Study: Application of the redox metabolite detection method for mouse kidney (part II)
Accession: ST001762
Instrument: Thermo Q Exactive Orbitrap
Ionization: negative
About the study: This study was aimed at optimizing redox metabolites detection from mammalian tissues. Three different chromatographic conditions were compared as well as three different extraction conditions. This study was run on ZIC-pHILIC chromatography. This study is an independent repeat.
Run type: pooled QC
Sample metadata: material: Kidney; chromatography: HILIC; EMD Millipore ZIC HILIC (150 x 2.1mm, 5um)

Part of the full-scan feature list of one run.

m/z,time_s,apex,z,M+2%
145.123,689,7.6e4,-,-
102.056,689,7.3e4,-,-
254.015,689,6.1e4,-,-
285.023,690,1.5e5,1,-
309.087,691,4.9e5,1,5
190.036,691,2.9e5,-,-
232.925,691,1.1e5,-,-
174.955,691,9.9e4,-,-
192.920,691,7.0e4,-,-
246.930,691,5.1e4,-,-
261.073,691,5.0e4,-,-
173.957,693,1.2e5,-,-
367.052,693,1.1e5,-,-
290.099,693,7.6e4,-,-
171.006,693,7.3e4,-,-
331.070,693,6.4e4,-,-
123.902,693,5.0e4,-,-
211.134,693,4.7e4,-,-
351.057,694,2.4e5,-,-
318.096,694,9.3e4,-,-
286.060,694,7.7e4,-,-
96.977,695,2.1e5,-,-
353.005,695,9.4e4,-,-
111.020,695,4.9e4,-,-
198.954,697,1.2e5,-,-
262.953,697,9.9e4,-,-
262.907,697,6.4e4,-,-
255.985,697,5.5e4,-,-
195.906,697,5.2e4,-,-
117.929,697,5.1e4,-,-
111.045,697,5.0e4,-,-
189.088,697,4.7e4,-,-
209.976,700,1.9e5,-,-
110.970,700,1.3e5,-,-
289.949,700,1.2e5,-,-
205.035,700,9.4e4,-,-
200.965,700,9.3e4,-,-
177.029,700,8.1e4,-,-
216.934,700,6.4e4,-,-
96.985,700,5.4e4,-,-
351.057,701,1.5e5,-,-
265.020,701,1.2e5,-,-
286.060,701,5.1e4,-,-
318.096,701,4.8e4,-,-
150.962,702,1.1e5,-,-
166.975,702,9.9e4,-,-
110.025,702,7.5e4,-,-
290.946,702,6.3e4,-,-
172.970,702,6.3e4,-,-
125.061,702,6.0e4,-,-
348.916,702,5.8e4,-,-
235.953,702,5.4e4,-,-
184.938,702,5.1e4,-,-
287.953,704,2.4e5,-,-
313.004,704,2.3e5,1,-
270.939,704,1.7e5,-,-
366.927,704,1.5e5,1,16
204.999,704,1.0e5,-,-
588.076,704,7.6e4,1,-
312.008,704,6.4e4,-,-
272.883,704,6.1e4,-,-
201.077,704,4.6e4,-,-
216.981,706,1.1e5,-,-
94.993,706,1.1e5,-,-
138.942,706,5.5e4,-,-
151.076,706,5.0e4,-,-
194.906,708,3.7e5,-,-
168.964,708,1.2e5,-,-
613.143,708,8.7e4,1,-
305.570,708,7.2e4,-,-
390.982,708,7.1e4,-,-
340.931,708,4.9e4,-,-
655.111,708,4.8e4,-,-
633.129,710,9.6e4,1,18
247.057,711,7.0e4,-,-
667.066,711,6.7e4,-,-
406.903,711,6.0e4,1,-
236.912,711,5.0e4,-,-
238.891,711,4.9e4,-,-
273.001,712,1.2e5,-,-
179.056,713,4.5e5,-,-
367.052,713,4.1e5,-,-
135.971,713,3.5e5,-,-
305.069,713,3.1e5,-,-
186.004,713,2.4e5,-,-
132.030,713,2.2e5,-,-
612.150,713,1.8e5,-,-
362.051,713,1.7e5,-,-
216.909,713,1.7e5,-,-
426.022,713,1.4e5,-,-
347.040,713,1.3e5,-,-
253.002,713,1.0e5,-,-
278.998,713,1.0e5,-,-
154.015,713,8.9e4,-,-
275.088,713,7.8e4,-,-
98.956,713,6.6e4,-,-
294.983,713,6.0e4,-,-
277.919,713,5.9e4,-,-
138.971,713,5.5e4,-,-
117.056,713,5.0e4,-,-
122.025,713,5.0e4,-,-
130.051,713,4.7e4,-,-
261.073,713,4.7e4,-,-
89.024,715,4.2e5,-,-
118.942,715,4.0e5,-,-
158.935,715,2.2e5,-,-
224.906,715,1.3e5,-,-
152.918,715,9.4e4,-,-
216.919,715,9.1e4,-,-
192.910,715,8.1e4,-,-
238.901,715,7.1e4,-,-
216.015,715,6.1e4,-,-
260.873,715,6.0e4,-,-
264.899,715,5.7e4,-,-
258.882,715,5.5e4,-,-
162.960,717,6.8e4,-,-
280.873,717,4.8e4,-,-
235.942,717,4.7e4,-,-
442.017,719,1.4e5,-,-
113.061,719,7.5e4,-,-
88.040,719,7.4e4,-,-
146.025,719,7.4e4,-,-
317.936,719,5.7e4,-,-
220.146,719,5.0e4,-,-
258.892,719,4.9e4,-,-
172.142,719,4.8e4,-,-
554.124,720,8.8e4,1,-
213.981,721,4.2e5,-,-
288.917,721,2.9e5,-,-
141.092,721,1.0e5,-,-
166.957,721,8.0e4,-,-
197.970,721,6.5e4,-,-
153.092,721,5.7e4,-,-
331.000,721,5.0e4,-,-
238.870,721,4.9e4,-,-
272.883,721,4.8e4,-,-
157.014,724,3.5e5,-,-
297.912,724,1.4e5,-,-
124.994,724,1.0e5,-,-
198.999,724,9.1e4,-,-
244.906,724,8.3e4,-,-
184.968,724,7.9e4,-,-
314.886,724,7.1e4,-,-
254.919,724,6.1e4,-,-
220.936,724,6.0e4,-,-
239.140,724,5.7e4,-,-
360.971,724,4.9e4,-,-
221.182,724,4.8e4,-,-
256.890,724,4.7e4,-,-
338.989,726,1.4e5,-,-
205.035,726,1.1e5,-,-
220.147,726,6.2e4,-,-
114.020,726,6.0e4,-,-
240.871,726,5.1e4,-,-
275.935,727,7.0e4,-,-
101.061,728,3.8e5,-,-
110.991,728,2.8e5,-,-
144.111,728,1.8e5,-,-
293.937,728,1.6e5,-,-
135.986,728,1.4e5,-,-
365.925,728,9.9e4,-,-
339.927,728,9.4e4,-,-
418.963,728,9.0e4,-,-
339.917,728,6.9e4,-,-
294.904,728,6.7e4,-,-
282.252,728,6.4e4,-,-
75.045,728,6.3e4,-,-
399.900,728,5.6e4,-,-
318.511,728,5.6e4,-,-
305.212,728,5.3e4,-,-
122.968,730,4.4e5,-,-
151.994,730,2.7e5,-,-
107.999,730,2.0e5,-,-
88.004,730,1.7e5,-,-
154.985,730,1.5e5,-,-
108.992,730,1.3e5,-,-
281.969,730,7.6e4,-,-
272.883,730,5.2e4,-,-
277.919,730,4.9e4,-,-
440.944,730,4.8e4,-,-
464.991,730,4.7e4,-,-
98.490,732,3.8e5,-,-
80.965,732,2.0e5,-,-
198.002,732,1.7e5,-,-
325.933,732,1.6e5,-,-
107.991,732,1.6e5,-,-
253.944,732,1.1e5,-,-
230.530,732,1.1e5,-,-
223.028,732,1.1e5,-,-
359.909,732,8.7e4,-,-
277.959,732,8.7e4,-,-
311.169,732,7.8e4,-,-
235.942,732,7.0e4,-,-
237.966,732,6.0e4,-,-
431.897,732,5.9e4,-,-
258.891,732,5.9e4,-,-
317.953,732,5.8e4,-,-
264.908,732,5.6e4,-,-
638.032,732,5.2e4,-,-
233.191,732,5.1e4,-,-
259.961,734,3.1e5,1,2
136.994,734,1.3e5,-,-
317.945,734,1.2e5,-,-
145.123,734,6.9e4,-,-
604.071,734,6.8e4,-,-
225.149,734,5.5e4,-,-
277.144,734,4.7e4,-,-
197.979,737,4.2e5,-,-
462.066,737,1.2e5,1,-
157.051,737,6.6e4,-,-
140.012,737,5.5e4,-,-
125.061,737,4.9e4,-,-
99.045,739,7.9e4,-,-
192.920,739,6.4e4,-,-
122.033,739,6.2e4,-,-
141.056,739,6.2e4,-,-
249.171,739,5.8e4,-,-
280.873,739,5.6e4,-,-
187.098,739,5.6e4,-,-
264.952,739,5.5e4,-,-
111.020,739,5.0e4,-,-
76.970,741,3.9e5,-,-
161.009,741,6.3e4,-,-
287.923,741,5.7e4,-,-
154.015,741,5.5e4,-,-
173.009,743,2.7e5,-,-
250.153,743,6.9e4,-,-
264.908,743,6.9e4,-,-
143.035,743,6.0e4,-,-
173.082,743,4.9e4,-,-
318.096,744,3.1e5,-,-
346.056,744,2.7e5,-,-
286.060,744,2.0e5,-,-
224.916,745,1.2e5,-,-
258.891,745,5.7e4,-,-
176.028,747,2.6e5,-,-
145.014,747,1.2e5,-,-
124.007,747,1.1e5,-,-
179.056,747,9.4e4,-,-
118.952,747,7.1e4,-,-
146.046,747,4.9e4,-,-
625.189,749,6.1e4,1,-
156.943,750,3.6e5,-,-
338.989,754,1.1e5,-,-
89.024,758,3.4e5,-,-
198.004,758,2.9e5,-,-
394.965,760,2.1e5,-,-
229.959,761,2.7e5,-,-
216.015,761,8.4e4,-,-
325.184,761,7.3e4,-,-
136.962,761,4.7e4,-,-
96.970,763,4.0e5,-,-
116.983,763,1.2e5,-,-
313.004,763,6.2e4,-,-
601.010,765,2.3e5,1,3
265.148,765,9.8e4,-,-
234.872,765,8.0e4,-,-
323.029,765,6.0e4,-,-
622.994,766,1.4e5,1,-
402.995,766,6.4e4,-,-
116.929,767,5.1e5,-,-
154.947,767,3.4e5,-,-
237.871,767,9.1e4,-,-
238.870,767,8.7e4,-,-
289.010,767,7.8e4,-,-
163.025,767,6.2e4,-,-
242.873,767,5.5e4,-,-
96.977,769,1.6e5,-,-
240.871,769,1.3e5,-,-
239.871,769,5.5e4,-,-
87.009,771,1.5e5,-,-
236.870,771,5.2e4,-,-
124.007,774,1.5e5,-,-
115.004,774,9.9e4,-,-
189.004,778,1.7e5,-,-
131.083,778,7.0e4,-,-
105.936,782,1.3e5,-,-
122.036,782,6.1e4,-,-
95.980,785,2.5e5,-,-
161.046,787,4.9e4,-,-
124.007,791,6.0e4,-,-
96.977,793,1.5e5,-,-
288.887,793,4.8e4,-,-
169.087,798,8.1e4,-,-
313.931,802,5.5e4,-,-
194.940,804,6.7e4,-,-
102.056,804,6.0e4,-,-
137.941,804,5.0e4,-,-
94.993,809,1.9e5,-,-
174.955,809,1.5e5,-,-
235.953,809,8.5e4,-,-
89.024,811,2.9e5,-,-
173.957,811,2.4e5,-,-
232.925,811,2.3e5,-,-
96.977,811,1.6e5,-,-
310.902,813,6.2e4,-,-
336.899,813,5.2e4,-,-
276.932,817,7.6e4,-,-
107.934,817,6.3e4,-,-
137.036,817,5.0e4,-,-
323.146,819,1.3e5,-,-
135.945,826,1.1e5,-,-
134.973,826,7.4e4,-,-
213.982,826,6.1e4,-,-
194.082,830,7.3e4,-,-
140.978,833,2.7e5,-,-
156.943,835,5.1e5,-,-
320.896,835,8.8e4,-,-
311.169,835,7.1e4,-,-
233.924,835,4.8e4,-,-
94.993,841,2.3e5,-,-
188.954,841,5.4e4,-,-
117.056,842,4.9e4,-,-
235.121,844,6.8e4,-,-
145.098,845,5.3e5,-,-
185.091,845,4.9e4,-,-
169.087,848,7.8e4,-,-
101.061,853,2.9e5,-,-
87.045,853,2.6e5,-,-
96.977,854,1.6e5,-,-
239.140,854,5.8e4,-,-
400.868,854,4.9e4,-,-
200.174,856,6.1e4,-,-
159.103,856,4.7e4,-,-
222.915,857,3.8e5,-,-
187.061,857,5.8e4,-,-
172.917,857,5.5e4,-,-
211.134,857,5.5e4,-,-
137.941,857,5.0e4,-,-
227.129,857,4.9e4,-,-
253.217,857,4.9e4,-,-
131.035,859,8.7e4,-,-
163.076,860,4.7e4,-,-
196.910,862,9.8e4,-,-
213.186,862,8.2e4,-,-
223.134,862,4.9e4,-,-
204.913,863,1.8e5,-,-
312.914,863,5.1e4,-,-
258.891,863,4.8e4,-,-
273.883,865,2.1e5,-,-
258.921,865,1.4e5,-,-
137.024,865,6.4e4,-,-
360.888,865,5.2e4,-,-
159.066,865,5.2e4,-,-
298.914,866,1.2e5,-,-
156.955,866,5.9e4,-,-
114.020,866,5.5e4,-,-
351.860,866,5.2e4,-,-
99.926,868,6.5e4,-,-
178.095,869,4.7e4,-,-
74.994,871,1.4e5,-,-
213.143,871,8.7e4,-,-
75.045,871,5.9e4,-,-
187.097,871,5.5e4,-,-
107.934,871,5.2e4,-,-
178.903,872,1.7e5,-,-
140.966,874,1.6e5,-,-
158.944,874,8.5e4,-,-
284.867,874,5.8e4,-,-
288.887,874,5.6e4,-,-
73.029,875,3.1e5,-,-
146.025,875,6.5e4,-,-
268.924,875,6.1e4,-,-
115.040,877,2.4e5,-,-
169.087,877,8.5e4,-,-
270.888,877,6.3e4,-,-
96.985,877,5.3e4,-,-
260.929,877,5.2e4,-,-
105.056,877,5.2e4,-,-
180.958,878,1.8e5,1,-
238.889,878,6.4e4,-,-
122.025,878,5.7e4,-,-
173.118,878,4.7e4,-,-
410.960,880,3.4e5,1,-
317.890,880,8.3e4,-,-
290.945,880,7.0e4,-,-
315.894,880,6.1e4,-,-
78.959,880,5.2e4,-,-
127.040,881,5.8e4,-,-
116.924,881,5.3e4,-,-
196.903,883,2.8e5,-,-
154.947,883,1.1e5,-,-
274.880,883,1.1e5,-,-
163.076,883,4.9e4,-,-
197.903,883,4.7e4,-,-
290.894,884,8.5e4,1,22
194.082,884,7.7e4,-,-
368.871,884,6.6e4,-,-
301.051,884,5.2e4,-,-
131.035,886,8.4e4,-,-
183.113,886,7.3e4,-,-
114.934,887,5.2e5,-,-
195.086,887,2.0e5,-,-
131.083,887,1.1e5,-,-
235.079,887,9.3e4,-,-
116.924,887,6.7e4,-,-
223.028,887,6.6e4,-,-
159.066,887,6.4e4,-,-
99.926,889,8.2e4,-,-
174.108,889,7.5e4,-,-
